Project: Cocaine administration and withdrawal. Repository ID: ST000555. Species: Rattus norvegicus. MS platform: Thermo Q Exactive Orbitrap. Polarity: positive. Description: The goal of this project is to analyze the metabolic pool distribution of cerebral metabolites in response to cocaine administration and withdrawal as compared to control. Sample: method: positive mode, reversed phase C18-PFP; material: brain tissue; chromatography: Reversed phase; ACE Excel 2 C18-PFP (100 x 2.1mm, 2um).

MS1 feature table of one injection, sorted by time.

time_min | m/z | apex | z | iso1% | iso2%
4.48 | 859.5 | 3.5e4 | - | - | -
4.48 | 918.8 | 3.2e4 | 1 | 70 | -
4.48 | 433.7 | 2.8e4 | - | - | -
4.48 | 830.3 | 2.8e4 | 1 | 72 | -
4.48 | 685.4 | 2.7e4 | - | - | -
4.48 | 208.3 | 1.2e5 | - | - | -
4.48 | 210.2 | 9.9e4 | - | - | -
4.48 | 866.7 | 7.9e4 | - | - | -
4.48 | 530.4 | 6.6e4 | - | - | -
4.48 | 231.1 | 6.4e4 | - | - | -
4.48 | 791.0 | 4.7e4 | - | - | -
4.48 | 699.2 | 3.9e4 | - | - | -
4.48 | 511.9 | 3.6e4 | - | - | -
4.48 | 951.0 | 3.6e4 | - | - | -
4.48 | 384.2 | 3.3e4 | - | - | -
4.48 | 389.4 | 3.3e4 | - | - | -
4.49 | 269.0 | 3.4e4 | - | - | -
4.49 | 322.2 | 3.3e4 | - | - | -
4.49 | 432.8 | 2.7e4 | - | - | -
4.50 | 208.0 | 8.3e4 | - | - | -
4.50 | 713.9 | 5.7e4 | - | - | -
4.50 | 540.0 | 5.6e4 | - | - | -
4.50 | 541.2 | 5.0e4 | - | - | -
4.50 | 542.4 | 4.3e4 | - | - | -
4.50 | 522.7 | 3.6e4 | - | - | -
4.50 | 268.1 | 3.5e4 | - | - | -
4.50 | 224.1 | 3.3e4 | - | - | -
4.50 | 527.2 | 3.2e4 | - | - | -
4.50 | 321.3 | 2.9e4 | - | - | -
4.50 | 551.0 | 9.3e4 | - | - | -
4.50 | 552.4 | 4.1e4 | - | - | -
4.50 | 538.0 | 3.5e4 | - | - | -
4.51 | 553.3 | 3.5e4 | 1 | 41 | -
4.51 | 538.4 | 3.3e4 | - | - | -
4.51 | 533.7 | 3.0e4 | - | - | -
4.51 | 537.3 | 2.7e4 | - | - | -
4.52 | 561.9 | 8.5e4 | - | - | -
4.52 | 331.0 | 5.1e4 | - | - | -
4.52 | 86.5 | 4.4e4 | - | - | -
4.52 | 545.0 | 4.0e4 | - | - | -
4.52 | 978.2 | 4.0e4 | - | - | -
4.52 | 332.0 | 2.6e4 | - | - | -
4.53 | 573.0 | 7.2e4 | 1 | 46 | -
4.53 | 239.1 | 4.0e4 | - | - | -
4.53 | 314.2 | 3.4e4 | - | - | -
4.53 | 557.9 | 3.0e4 | - | - | -
4.53 | 261.1 | 3.6e4 | - | - | -
4.53 | 555.9 | 3.0e4 | - | - | -
4.53 | 257.1 | 2.7e4 | - | - | -
4.54 | 895.1 | 1.1e5 | 1 | 21 | -
4.54 | 192.2 | 1.0e5 | - | - | -
4.54 | 584.1 | 5.3e4 | - | - | -
4.54 | 206.1 | 3.9e4 | - | - | -
4.54 | 907.9 | 3.8e4 | - | - | -
4.54 | 902.9 | 3.1e4 | 1 | 79 | -
4.54 | 193.2 | 2.8e4 | - | - | -
4.54 | 313.1 | 2.8e4 | - | - | -
4.54 | 570.8 | 2.8e4 | - | - | -
4.54 | 923.7 | 2.7e4 | - | - | -
4.54 | 931.8 | 2.7e4 | 1 | 63 | -
4.54 | 757.8 | 2.7e4 | - | - | -
4.54 | 925.8 | 2.7e4 | - | - | -
4.55 | 889.7 | 1.1e5 | 1 | 29 | -
4.55 | 897.0 | 7.0e4 | 1 | 47 | -
4.55 | 895.9 | 6.9e4 | - | - | -
4.55 | 910.7 | 4.9e4 | 1 | 88 | -
4.55 | 566.9 | 4.1e4 | - | - | -
4.55 | 900.8 | 3.4e4 | 1 | 85 | -
4.56 | 595.0 | 6.2e4 | - | - | -
4.56 | 822.0 | 4.9e4 | - | - | -
4.56 | 913.3 | 4.3e4 | 1 | 30 | -
4.56 | 908.7 | 3.7e4 | 1 | 55 | -
4.56 | 408.3 | 3.6e4 | 1 | 33 | -
4.56 | 577.9 | 3.4e4 | - | - | -
4.56 | 916.0 | 3.4e4 | - | - | -
4.56 | 839.5 | 3.2e4 | 1 | 72 | -
4.56 | 827.3 | 3.1e4 | - | - | -
4.56 | 586.7 | 3.0e4 | 1 | 34 | -
4.56 | 590.7 | 3.8e4 | 1 | 44 | -
4.56 | 835.0 | 3.7e4 | - | - | -
4.57 | 606.2 | 6.8e4 | 1 | 45 | -
4.57 | 597.6 | 3.2e4 | - | - | -
4.58 | 593.4 | 2.7e4 | - | - | -
4.58 | 316.3 | 4.0e4 | - | - | -
4.58 | 317.3 | 3.7e4 | - | - | -
4.58 | 617.2 | 3.6e4 | 1 | 52 | -
4.58 | 498.2 | 2.9e4 | - | - | -
4.58 | 628.4 | 2.7e4 | - | - | -
4.58 | 619.7 | 2.6e4 | - | - | -
4.59 | 208.1 | 4.8e4 | - | - | -
4.59 | 492.1 | 3.0e4 | 1 | 39 | -
4.60 | 223.1 | 9.5e4 | - | - | -
4.60 | 639.3 | 4.3e4 | - | - | -
4.60 | 635.0 | 3.1e4 | 1 | 46 | -
4.60 | 504.7 | 2.9e4 | - | - | -
4.60 | 515.5 | 2.6e4 | - | - | -
4.61 | 205.1 | 4.7e4 | - | - | -
4.61 | 131.3 | 2.8e4 | - | - | -
4.62 | 533.4 | 3.2e4 | - | - | -
4.62 | 956.8 | 2.7e4 | - | - | -
4.62 | 920.8 | 5.5e4 | - | - | -
4.62 | 538.4 | 3.9e4 | - | - | -
4.63 | 518.5 | 2.9e4 | - | - | -
4.63 | 655.5 | 2.9e4 | - | - | -
4.63 | 541.2 | 2.8e4 | - | - | -
4.64 | 889.5 | 6.0e4 | 1 | 57 | -
4.64 | 672.2 | 3.9e4 | - | - | -
4.64 | 554.9 | 3.9e4 | - | - | -
4.64 | 532.9 | 3.9e4 | - | - | -
4.64 | 537.4 | 3.2e4 | - | - | -
4.64 | 552.2 | 2.7e4 | 1 | 35 | -
4.64 | 541.8 | 5.0e4 | 1 | 28 | -
4.65 | 567.9 | 4.8e4 | - | - | -
4.65 | 559.1 | 4.5e4 | 1 | 36 | -
4.65 | 705.2 | 4.0e4 | - | - | -
4.65 | 564.8 | 3.7e4 | - | - | -
4.65 | 551.4 | 3.4e4 | - | - | -
4.66 | 568.8 | 4.6e4 | 1 | 46 | -
4.66 | 555.5 | 3.0e4 | - | - | -
4.67 | 94.3 | 3.3e4 | - | - | -
4.67 | 723.3 | 2.9e4 | - | - | -
4.67 | 585.5 | 5.4e4 | - | - | -
4.67 | 586.5 | 4.8e4 | - | - | -
4.67 | 587.6 | 4.3e4 | - | - | -
4.67 | 582.5 | 2.8e4 | - | - | -
4.67 | 578.6 | 2.6e4 | 1 | 48 | -
4.67 | 92.4 | 2.6e4 | - | - | -
4.68 | 577.1 | 5.1e4 | - | - | -
4.68 | 596.0 | 3.6e4 | - | - | -
4.68 | 592.8 | 3.5e4 | - | - | -
4.68 | 501.3 | 2.9e4 | - | - | -
4.68 | 598.4 | 2.8e4 | - | - | -
4.68 | 580.6 | 2.7e4 | - | - | -
4.69 | 200.3 | 7.0e4 | - | - | -
4.69 | 261.2 | 5.6e4 | - | - | -
4.69 | 599.6 | 3.7e4 | 1 | 44 | -
4.69 | 740.7 | 3.6e4 | 1 | 39 | -
4.69 | 594.3 | 7.9e4 | 1 | 54 | -
4.69 | 613.0 | 6.6e4 | 1 | 45 | -
4.69 | 603.9 | 6.1e4 | 1 | 30 | -
4.69 | 131.5 | 4.2e4 | - | - | -
4.69 | 188.0 | 4.1e4 | - | - | -
4.69 | 316.3 | 3.8e4 | - | - | -
4.69 | 270.2 | 3.2e4 | - | - | -
4.69 | 503.0 | 3.0e4 | - | - | -
4.69 | 745.1 | 2.8e4 | - | - | -
4.70 | 620.7 | 7.6e4 | - | - | -
4.70 | 611.8 | 6.6e4 | - | - | -
4.70 | 617.5 | 4.5e4 | - | - | -
4.70 | 629.2 | 4.2e4 | - | - | -
4.70 | 603.3 | 3.9e4 | - | - | -
4.70 | 260.2 | 3.8e4 | - | - | -
4.70 | 514.9 | 3.1e4 | 1 | 51 | -
4.70 | 608.5 | 3.1e4 | 1 | 42 | -
4.70 | 598.0 | 3.0e4 | - | - | -
4.71 | 622.7 | 4.8e4 | - | - | -
4.71 | 615.5 | 3.8e4 | - | - | -
4.71 | 782.3 | 3.4e4 | - | - | -
4.71 | 988.2 | 3.1e4 | - | - | -
4.71 | 282.4 | 3.0e4 | - | - | -
4.71 | 517.6 | 2.9e4 | - | - | -
4.71 | 525.6 | 2.8e4 | 1 | 53 | -
4.71 | 246.1 | 2.8e4 | - | - | -
4.72 | 629.6 | 7.1e4 | - | - | -
4.72 | 638.1 | 6.3e4 | 1 | 45 | -
4.72 | 621.6 | 6.1e4 | - | - | -
4.72 | 635.0 | 6.0e4 | - | - | -
4.72 | 624.4 | 4.6e4 | 1 | 48 | -
4.72 | 626.3 | 4.3e4 | - | - | -
4.72 | 655.9 | 5.1e4 | 1 | 52 | -
4.72 | 536.0 | 4.5e4 | - | - | -
4.72 | 647.2 | 4.1e4 | - | - | -
4.72 | 379.0 | 3.6e4 | - | - | -
4.72 | 640.1 | 3.3e4 | - | - | -
4.72 | 883.9 | 2.9e4 | - | - | -
4.72 | 313.3 | 2.7e4 | - | - | -
4.73 | 401.4 | 5.4e4 | - | - | -
4.73 | 645.6 | 2.7e4 | - | - | -
4.74 | 547.1 | 4.5e4 | - | - | -
4.74 | 549.6 | 3.9e4 | - | - | -
4.75 | 912.1 | 3.6e4 | - | - | -
4.75 | 550.2 | 3.1e4 | - | - | -
4.75 | 665.7 | 2.8e4 | - | - | -
4.75 | 379.4 | 2.7e4 | - | - | -
4.75 | 666.7 | 2.6e4 | - | - | -
4.75 | 572.1 | 3.2e4 | 1 | 52 | -
4.76 | 244.2 | 8.5e4 | 1 | 21 | -
4.76 | 200.9 | 8.2e4 | - | - | -
4.76 | 228.3 | 6.3e4 | - | - | -
4.76 | 206.7 | 4.9e4 | - | - | -
4.76 | 212.8 | 3.5e4 | - | - | -
4.76 | 567.1 | 2.8e4 | - | - | -
4.76 | 578.6 | 2.7e4 | - | - | -
4.77 | 338.1 | 2.7e4 | - | - | -
4.78 | 209.0 | 3.6e4 | - | - | -
4.78 | 442.2 | 3.1e4 | 1 | 45 | -
4.79 | 409.2 | 3.7e4 | - | - | -
4.79 | 447.4 | 3.4e4 | 1 | 37 | -
4.80 | 928.4 | 5.2e4 | - | - | -
4.80 | 92.4 | 3.0e4 | - | - | -
